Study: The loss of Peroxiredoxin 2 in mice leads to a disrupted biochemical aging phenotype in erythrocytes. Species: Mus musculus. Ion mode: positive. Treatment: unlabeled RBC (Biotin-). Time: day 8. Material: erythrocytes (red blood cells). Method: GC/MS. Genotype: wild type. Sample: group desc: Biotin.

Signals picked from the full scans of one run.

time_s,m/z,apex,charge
745,206.1,1.0e5,-
745,132.6,9.1e4,-
745,65.1,9.0e4,-
745,70.1,8.3e4,-
745,131.1,7.7e4,-
745,103.1,7.2e4,-
745,132.1,7.0e4,-
745,300.3,6.6e4,-
746,315.2,6.5e4,1
746,281.2,1.2e5,-
748,156.0,6.5e4,-
748,221.2,1.0e5,-
748,282.1,8.7e4,-
749,96.4,6.3e4,-
749,96.1,1.2e5,-
749,206.2,1.0e5,-
750,75.2,2.3e5,-
750,209.2,9.2e4,-
750,86.0,8.0e4,-
750,299.2,1.5e5,-
750,217.3,7.3e4,-
750,204.2,2.9e5,-
750,205.1,1.4e5,-
750,148.1,1.1e5,-
750,103.0,6.8e4,-
751,93.1,7.0e4,-
751,209.0,6.7e4,-
752,59.1,5.9e4,-
752,209.2,1.0e5,-
752,206.6,1.9e5,-
753,189.2,5.9e4,-
754,97.1,6.0e4,-
754,299.2,1.4e5,-
754,191.1,8.8e4,-
754,69.2,8.6e4,-
754,204.2,1.5e5,-
754,128.8,1.2e5,-
754,387.3,1.1e5,-
754,217.2,9.8e4,-
754,300.2,6.7e4,-
